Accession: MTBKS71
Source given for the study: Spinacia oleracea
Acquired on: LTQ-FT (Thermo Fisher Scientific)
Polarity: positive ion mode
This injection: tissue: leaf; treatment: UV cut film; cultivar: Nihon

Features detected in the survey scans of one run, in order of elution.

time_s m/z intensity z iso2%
1126 524.859 4.4e4 - -
1126 524.540 4.4e4 - -
1126 524.374 4.3e4 3 -
1126 1259.068 3.9e4 - -
1126 349.474 3.7e4 - -
1126 1048.774 3.5e4 - -
1126 1049.108 3.2e4 - -
1128 691.053 5.3e4 - -
1128 614.273 5.2e4 - -
1128 552.843 4.7e4 - -
1128 789.773 4.2e4 - -
1128 921.396 3.5e4 - -
1128 502.591 3.3e4 - -
1128 394.893 3.2e4 - -
1129 235.181 1.2e5 1 -
1129 607.204 3.4e4 - -
1133 408.180 3.3e5 1 3
1138 819.220 3.2e4 1 -
1140 1029.380 5.4e4 3 -
1143 1289.365 3.9e4 1 29
1145 811.419 8.6e4 - -
1154 691.035 3.3e4 - -
1154 614.255 3.2e4 - -
1156 1043.057 1.2e6 3 -
1156 521.860 8.9e4 - -
1156 521.693 8.7e4 3 -
1156 347.808 4.1e4 - -
1156 521.525 3.3e4 - -
1159 565.251 5.6e4 - -
1161 1081.398 4.2e4 3 -
1163 1127.312 4.3e5 1 20
1163 321.155 3.4e4 - -
1165 563.235 4.8e4 1 -
1169 1024.383 3.2e4 - -
1171 540.614 3.4e4 - -
1174 1118.727 3.7e4 1 -
1176 995.270 3.4e4 1 -
1178 1001.374 3.0e5 3 -
1181 1019.380 1.7e5 3 -
1181 469.192 8.2e4 - -
1181 759.200 5.8e4 - -
1183 235.181 1.3e5 - -
1185 963.362 9.0e4 3 -
1187 982.368 7.2e5 3 -
1187 1245.104 1.1e5 3 -
1187 1473.052 8.9e4 2 -
1187 491.348 6.3e4 - -
1187 614.250 5.3e4 - -
1187 1226.761 3.4e4 - -
1187 491.181 3.3e4 3 -
1187 614.265 3.3e4 - -
1189 789.208 7.6e6 1 6
1189 394.604 3.0e5 2 -
1189 263.076 1.5e5 - -
1189 394.612 8.0e4 - -
1189 657.169 5.6e4 - -
1189 263.073 4.5e4 3 -
1189 691.042 3.3e4 - -
1190 981.703 4.7e4 - -
1190 982.036 3.5e4 - -
1190 789.726 3.2e4 - -
1192 1263.111 7.0e4 3 -
1192 691.027 5.8e4 - -
1192 552.828 4.7e4 - -
1192 425.256 3.5e4 - -
1192 502.574 3.3e4 - -
1194 1000.374 1.1e6 3 -
1194 500.352 7.9e4 3 -
1194 500.184 5.4e4 3 -
1196 461.166 3.7e4 - -
1198 995.269 1.9e5 1 14
1198 1127.314 4.5e4 1 -
1202 494.218 3.9e4 - -
1204 235.181 1.4e5 1 -
1204 387.202 7.6e4 - -
1206 1141.328 2.2e5 1 19
1206 777.301 7.7e4 - -
1206 706.729 6.1e4 - -
1206 706.364 5.9e4 - -
1206 706.911 3.4e4 1 -
1206 647.500 3.4e4 2 -
1208 706.547 1.1e5 - -
1208 777.100 1.1e5 - -
1208 777.000 9.8e4 - -
1208 706.638 9.6e4 - -
1208 647.835 9.2e4 - -
1208 777.200 8.4e4 - -
1208 647.668 6.5e4 3 -
1208 647.584 6.2e4 3 -
1208 776.899 5.7e4 2 -
1208 648.085 3.2e4 - -
1210 706.455 8.6e4 - -
1210 647.751 7.4e4 - -
1210 706.820 6.3e4 - -
1210 971.249 3.9e4 - -
1210 863.555 3.6e4 - -
1210 597.847 3.5e4 - -
1210 777.502 3.3e4 - -
1212 863.222 5.2e4 - -
1215 563.234 2.9e5 1 4
